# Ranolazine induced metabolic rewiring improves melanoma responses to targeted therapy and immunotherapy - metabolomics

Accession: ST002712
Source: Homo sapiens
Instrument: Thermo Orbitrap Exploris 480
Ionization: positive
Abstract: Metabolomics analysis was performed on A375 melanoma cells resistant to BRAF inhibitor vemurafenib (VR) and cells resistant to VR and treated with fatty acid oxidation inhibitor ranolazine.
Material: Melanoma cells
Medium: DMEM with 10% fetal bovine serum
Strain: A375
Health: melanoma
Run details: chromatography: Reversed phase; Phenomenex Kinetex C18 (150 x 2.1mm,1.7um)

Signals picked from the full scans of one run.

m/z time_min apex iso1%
739.606 3.33 3.5e5 47
794.606 3.33 1.1e5 46
793.558 3.33 7.9e4 -
783.069 3.33 4.0e4 -
734.571 3.33 5.6e5 40
724.528 3.33 3.8e5 46
810.602 3.33 3.2e5 52
706.538 3.33 2.5e5 -
788.607 3.33 2.2e5 20
565.429 3.33 1.4e5 65
774.602 3.33 1.2e5 56
744.590 3.33 1.0e5 62
376.342 3.33 8.7e4 16
84.621 3.33 8.3e4 -
87.401 3.33 8.0e4 -
763.594 3.33 7.7e4 14
768.590 3.33 7.6e4 45
748.585 3.33 5.8e4 48
84.286 3.33 5.6e4 -
81.395 3.33 5.1e4 -
740.523 3.33 5.1e4 40
716.559 3.33 5.0e4 38
719.578 3.33 4.4e4 -
804.554 3.33 4.2e4 58
267.268 3.34 1.4e5 18
79.029 3.34 8.4e4 -
96.068 3.35 1.8e5 -
82.053 3.35 1.3e5 -
124.083 3.35 4.8e4 -
268.661 3.35 5.5e4 -
560.501 3.37 1.7e5 32
685.436 3.37 8.7e4 48
381.131 3.37 7.1e4 -
729.524 3.37 4.5e4 -
538.520 3.38 6.0e4 46
175.098 3.39 9.5e4 -
128.118 3.40 5.2e5 -
126.103 3.40 4.4e5 -
110.071 3.40 3.3e5 -
136.087 3.40 1.8e5 -
101.035 3.40 1.1e5 -
70.065 3.40 1.0e5 -
131.082 3.40 8.5e4 -
125.107 3.40 7.8e4 -
146.980 3.41 2.2e5 -
647.392 3.41 6.3e5 -
111.020 3.41 1.9e5 -
140.068 3.41 1.6e5 -
649.399 3.41 7.2e4 -
206.140 3.41 6.7e4 -
254.248 3.41 6.0e4 -
257.267 3.41 5.7e4 -
270.279 3.41 5.4e4 -
193.145 3.41 4.7e4 -
191.129 3.41 3.9e4 -
222.171 3.41 3.9e4 -
227.408 3.42 8.1e4 -
175.098 3.42 4.7e4 -
648.395 3.43 2.7e5 -
663.366 3.43 1.1e5 -
163.098 3.44 4.6e5 -
128.118 3.44 6.6e5 -
126.103 3.44 5.1e5 -
80.047 3.45 1.0e5 -
693.398 3.45 4.7e4 36
664.370 3.45 4.6e4 -
70.065 3.46 1.8e5 -
704.452 3.46 6.4e4 58
123.079 3.47 7.7e5 -
163.098 3.47 5.5e5 -
95.061 3.47 3.0e5 5
98.071 3.47 2.2e5 -
176.106 3.47 1.8e5 -
82.053 3.47 1.3e5 -
96.056 3.47 1.1e5 -
100.063 3.47 1.1e5 -
160.074 3.47 9.7e4 -
138.066 3.47 8.3e4 -
108.068 3.47 7.3e4 -
68.049 3.47 6.2e4 -
142.134 3.47 6.1e4 -
87.092 3.47 7.7e5 4
126.103 3.47 4.6e5 -
140.118 3.47 1.3e5 -
125.107 3.47 1.0e5 -
114.103 3.47 9.9e4 -
154.134 3.47 9.8e4 -
101.107 3.47 8.5e4 -
227.410 3.47 8.0e4 -
175.098 3.47 7.7e4 -
182.140 3.47 3.9e4 -
146.980 3.48 2.5e5 6
144.982 3.49 5.1e5 -
141.066 3.50 4.7e4 -
163.098 3.50 6.3e5 -
95.061 3.50 3.0e5 -
559.517 3.50 4.3e4 32
381.298 3.51 7.4e4 -
100.063 3.54 1.4e5 -
178.134 3.55 3.9e4 -
123.079 3.55 8.1e5 -
87.092 3.55 7.2e5 -
112.087 3.55 3.5e5 6
179.093 3.55 2.9e5 -
107.061 3.55 1.9e5 -
82.053 3.55 1.3e5 -
175.098 3.55 8.9e4 -
68.049 3.55 6.5e4 -
154.097 3.55 6.1e4 -
159.067 3.55 4.5e4 -
97.076 3.56 7.4e5 3
95.061 3.56 4.2e5 -
122.071 3.56 3.7e5 -
136.087 3.56 3.2e5 -
98.071 3.56 2.6e5 -
120.056 3.56 1.3e5 -
135.079 3.56 1.3e5 -
109.076 3.56 1.1e5 -
200.093 3.56 1.1e5 -
72.044 3.56 9.8e4 -
125.107 3.56 9.1e4 -
174.090 3.56 8.8e4 -
134.071 3.56 8.5e4 -
137.082 3.56 8.2e4 -
147.067 3.56 5.9e4 -
188.093 3.56 5.6e4 -
124.051 3.56 5.6e4 -
164.118 3.56 4.9e4 -
127.123 3.56 4.1e4 -
594.494 3.56 8.9e4 33
227.410 3.56 8.6e4 -
676.421 3.57 8.4e5 41
635.335 3.57 5.8e5 33
68.818 3.57 2.1e5 -
68.268 3.57 1.1e5 -
441.355 3.57 9.3e4 25
68.930 3.57 8.3e4 -
654.437 3.57 5.7e4 47
597.379 3.57 4.6e4 -
68.379 3.57 4.3e4 -
75.158 3.57 3.9e4 -
640.421 3.57 4.6e5 45
491.337 3.57 8.6e4 30
727.453 3.57 5.6e4 -
681.448 3.57 5.3e4 -
197.103 3.57 5.2e4 -
683.463 3.57 5.0e4 -
227.408 3.58 8.1e4 -
81.046 3.58 6.6e4 -
110.522 3.58 4.3e4 -
955.591 3.60 4.3e4 64
754.536 3.60 3.6e5 -
781.555 3.60 2.1e5 -
728.521 3.60 8.5e4 -
790.573 3.60 4.0e4 45
770.566 3.61 4.2e4 57
808.583 3.63 6.5e5 -
780.552 3.63 4.3e5 -
756.552 3.63 1.8e5 -
755.540 3.63 1.7e5 -
832.583 3.63 1.2e5 58
807.571 3.63 1.1e5 -
766.573 3.63 8.2e4 -
798.542 3.63 7.4e4 -
86.952 3.63 6.2e4 -
665.533 3.63 5.6e4 42
203.091 3.63 5.2e4 -
578.439 3.63 4.9e4 -
740.557 3.63 4.8e4 -
157.050 3.63 4.6e4 -
814.572 3.63 4.1e4 -
163.098 3.64 6.6e5 -
370.355 3.64 5.2e5 14
149.082 3.64 2.6e5 8
161.082 3.64 2.3e5 -
166.097 3.64 2.1e5 10
167.093 3.64 1.7e5 -
175.098 3.64 1.4e5 -
177.113 3.64 1.3e5 -
120.056 3.64 1.2e5 -
190.109 3.64 1.0e5 -
152.082 3.64 9.4e4 -
174.090 3.64 9.0e4 -
162.090 3.64 6.7e4 -
768.589 3.64 5.9e4 -
159.067 3.64 4.3e4 -
173.082 3.64 3.9e4 -
135.079 3.64 1.3e5 -
100.063 3.64 1.0e5 -
134.071 3.64 6.9e4 -
126.103 3.65 6.2e5 -
136.087 3.65 2.7e5 -
138.103 3.65 2.3e5 -
148.087 3.65 1.2e5 -
121.064 3.65 1.1e5 -
100.059 3.65 9.6e4 -
178.109 3.65 8.9e4 -
164.101 3.65 6.8e4 -
149.095 3.65 6.1e4 -
147.067 3.65 5.0e4 -
